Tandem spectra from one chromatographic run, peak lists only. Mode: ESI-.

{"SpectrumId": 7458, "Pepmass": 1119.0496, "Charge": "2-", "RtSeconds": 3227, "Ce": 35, "peaks": [[956.5573,999],[955.5581,373],[524.4941,84],[523.4527,80],[957.6732,70],[938.5668,64],[1100.5045,28]]}

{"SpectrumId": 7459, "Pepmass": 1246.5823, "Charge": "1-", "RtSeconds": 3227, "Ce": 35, "peaks": [[1118.6239,999],[979.3337,822],[1119.5347,752],[1044.3203,646],[1084.6279,517],[1022.3403,492],[1167.4924,420],[1162.3118,300],[1159.6949,174],[1083.0596,137]]}

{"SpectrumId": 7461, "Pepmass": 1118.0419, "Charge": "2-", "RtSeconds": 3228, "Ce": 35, "peaks": [[955.5430,999],[523.5618,117],[937.4847,61],[1099.4902,29],[595.4609,27]]}

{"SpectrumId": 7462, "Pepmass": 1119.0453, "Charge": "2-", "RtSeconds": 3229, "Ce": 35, "peaks": [[956.5475,999],[955.5610,422],[523.4873,80],[524.4744,77],[957.5153,70],[938.5139,61],[1100.5466,40],[937.5402,31]]}

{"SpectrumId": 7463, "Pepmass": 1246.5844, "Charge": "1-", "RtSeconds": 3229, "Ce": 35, "peaks": [[834.6631,999],[1078.4194,854],[936.6975,588],[1142.2612,465],[1084.5378,412],[1214.5872,287]]}

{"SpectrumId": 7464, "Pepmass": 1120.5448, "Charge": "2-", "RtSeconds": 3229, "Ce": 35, "peaks": [[957.6130,999],[956.8176,404],[958.6482,383],[955.7513,102],[524.5379,80],[525.5291,67],[939.5710,62],[523.5078,54],[1101.5239,31],[940.4960,26]]}

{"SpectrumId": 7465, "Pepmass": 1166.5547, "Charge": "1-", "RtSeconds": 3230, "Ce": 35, "peaks": [[1005.9692,999],[1091.4690,449],[1004.4983,446],[571.6978,129],[1138.3408,123],[991.5994,122],[543.1003,107],[1106.5088,103],[790.8488,66],[1076.6108,61]]}

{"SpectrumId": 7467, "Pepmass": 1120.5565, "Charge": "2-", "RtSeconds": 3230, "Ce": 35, "peaks": [[957.5846,999],[956.8112,479],[958.5377,422],[955.5841,105],[524.5807,93],[523.4403,69],[939.4974,68],[525.5650,57],[1101.5349,43],[940.5306,29]]}

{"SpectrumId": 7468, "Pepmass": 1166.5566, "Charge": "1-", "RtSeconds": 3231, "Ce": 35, "peaks": [[1005.9908,999],[1004.5898,970],[1085.3762,193],[1120.5984,138],[869.3105,135],[716.7933,114],[799.1725,76],[1043.2722,68],[1148.4585,64],[865.2104,57]]}

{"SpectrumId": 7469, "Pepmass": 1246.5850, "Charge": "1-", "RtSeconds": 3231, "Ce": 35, "peaks": [[1216.8018,999],[1199.3932,298],[718.3337,226],[1185.4680,185],[887.3839,134],[1203.7626,71],[1228.6655,62],[893.7673,59],[877.4739,50],[1069.9460,43]]}

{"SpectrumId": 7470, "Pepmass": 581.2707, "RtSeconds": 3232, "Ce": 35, "peaks": [[535.0942,999],[537.7117,966],[561.3909,760],[166.9890,519],[445.1033,500],[417.1694,389],[500.4462,381],[539.4393,380],[271.2373,369],[564.0889,361]]}

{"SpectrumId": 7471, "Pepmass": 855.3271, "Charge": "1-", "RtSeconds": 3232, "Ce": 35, "peaks": [[306.0868,999],[726.3338,792],[837.4097,780],[582.3094,648],[548.3443,443],[272.1238,247],[254.1019,154],[811.3289,104],[288.1281,77],[275.1646,43]]}

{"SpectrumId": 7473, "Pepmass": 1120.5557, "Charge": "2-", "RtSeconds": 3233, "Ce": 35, "peaks": [[957.5769,999],[958.5426,592],[956.5839,315],[524.5002,93],[525.5093,80],[955.4939,66],[939.4806,56],[523.5510,54],[1101.4661,42],[940.4891,36]]}

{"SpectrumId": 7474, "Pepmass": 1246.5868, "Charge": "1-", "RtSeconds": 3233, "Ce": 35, "peaks": [[1203.3171,999],[500.7533,679],[1211.2744,246],[889.1727,168],[1161.3848,152],[1061.4296,132],[964.2488,91]]}

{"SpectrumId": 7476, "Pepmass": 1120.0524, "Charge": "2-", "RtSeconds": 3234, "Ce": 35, "peaks": [[957.6099,999],[956.7305,568],[955.5815,156],[524.4625,99],[958.5999,71],[525.5002,64],[523.4669,62],[939.5623,58],[1101.5115,38],[938.7028,34]]}

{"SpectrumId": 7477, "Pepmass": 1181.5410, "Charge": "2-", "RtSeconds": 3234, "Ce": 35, "peaks": [[1162.5620,999],[1035.6931,916],[1020.4539,889],[1044.0236,836],[752.6513,744],[808.4288,700],[1161.5583,637],[1164.6172,493],[1120.6257,420],[1090.3696,392]]}

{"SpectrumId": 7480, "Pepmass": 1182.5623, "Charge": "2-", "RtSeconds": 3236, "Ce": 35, "peaks": [[1118.7240,999],[1161.9944,497],[1162.8650,403],[1245.4957,355],[1088.1794,266],[1164.1350,257],[904.4370,248],[563.1396,214],[1119.6660,204],[858.4392,190]]}

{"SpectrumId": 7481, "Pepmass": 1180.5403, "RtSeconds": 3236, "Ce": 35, "peaks": [[898.5836,999],[1117.4412,790],[420.0834,530],[626.1843,482],[1050.3695,383],[623.4501,336],[961.8298,260],[1161.6876,242],[955.7266,242],[1002.5276,238]]}

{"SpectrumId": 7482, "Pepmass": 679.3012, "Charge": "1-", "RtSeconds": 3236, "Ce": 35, "peaks": [[635.2269,999],[564.4172,671],[371.3624,666],[531.9842,189],[661.6720,136],[416.8277,135],[282.3289,129],[602.6218,102],[521.4770,100],[435.4722,56]]}

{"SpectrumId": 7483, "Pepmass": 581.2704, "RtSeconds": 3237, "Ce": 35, "peaks": [[563.3863,999],[537.7505,993],[531.3377,889],[537.0388,771],[271.2569,539],[499.3144,427],[448.0118,367],[244.9947,317],[535.3996,297],[558.2900,263]]}

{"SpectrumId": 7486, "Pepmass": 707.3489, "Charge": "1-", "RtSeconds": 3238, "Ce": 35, "peaks": [[531.4209,999],[689.4301,625],[495.5007,305],[457.4325,216],[633.4700,144],[671.5528,97]]}

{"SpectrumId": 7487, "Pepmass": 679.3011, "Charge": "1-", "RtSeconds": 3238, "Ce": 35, "peaks": [[564.3486,999],[635.5443,440],[341.9647,151],[549.3392,112],[547.2401,108],[592.1881,97],[633.2183,96],[255.1113,93],[660.9698,81],[611.3630,76]]}

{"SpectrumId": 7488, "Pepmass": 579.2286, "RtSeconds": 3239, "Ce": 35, "peaks": [[431.3696,999],[535.1942,698],[561.3785,164],[417.4010,152],[403.2047,141],[210.2525,127],[327.0648,124],[517.3326,121],[519.7225,114],[515.2266,109]]}

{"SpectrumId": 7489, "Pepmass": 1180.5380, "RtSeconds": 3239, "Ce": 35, "peaks": [[1117.5625,999],[1133.5575,516],[673.4587,476],[886.3223,473],[1162.5135,376],[1121.4019,348],[1136.6874,321],[1018.6089,290],[907.5753,258],[1144.6333,257]]}

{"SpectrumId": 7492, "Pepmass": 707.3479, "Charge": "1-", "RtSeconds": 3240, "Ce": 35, "peaks": [[531.3871,999],[689.3891,798],[495.4022,344],[457.4067,221],[633.3890,111],[671.5213,106],[645.2816,24],[513.4143,21]]}

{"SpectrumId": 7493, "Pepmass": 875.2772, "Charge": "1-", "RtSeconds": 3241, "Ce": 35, "peaks": [[517.2230,999],[373.2195,217],[502.2485,58],[325.2027,50],[857.2663,50],[830.2900,46],[327.1803,45],[339.1132,42],[843.5041,36],[358.2126,36]]}

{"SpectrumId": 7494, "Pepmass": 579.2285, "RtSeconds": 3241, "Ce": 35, "peaks": [[431.2379,999],[535.2412,675],[413.2079,480],[561.7373,156],[533.3966,120],[560.9761,118],[285.1489,116],[383.3217,109],[505.3568,92],[249.1375,91]]}

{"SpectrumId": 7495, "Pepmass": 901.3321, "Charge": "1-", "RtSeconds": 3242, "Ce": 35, "peaks": [[857.3681,999],[306.1595,364],[628.3701,295],[772.4326,273],[883.3305,237],[869.3951,101],[596.3253,61],[882.6180,54],[272.0686,45],[839.3190,41]]}

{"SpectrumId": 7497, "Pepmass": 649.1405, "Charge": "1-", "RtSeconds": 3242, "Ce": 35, "peaks": [[473.5067,999],[631.4800,947],[588.6564,915],[607.3801,690],[605.3419,519],[602.9895,448],[311.2263,448],[313.1752,418],[587.4698,362],[589.4864,302]]}

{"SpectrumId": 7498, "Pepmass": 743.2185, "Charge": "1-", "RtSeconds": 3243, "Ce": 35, "peaks": [[545.2651,999],[699.2533,650],[563.2955,126],[269.1064,75]]}

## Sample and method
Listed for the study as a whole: Petroselinum crispum, blank sample
Instrument: LTQ-FT (Thermo Fisher Scientific)
This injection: cultivar: Paramount; treatment: cultivation shelf grown; tissue: root
Study: LC-MS analysis of parsley
Repository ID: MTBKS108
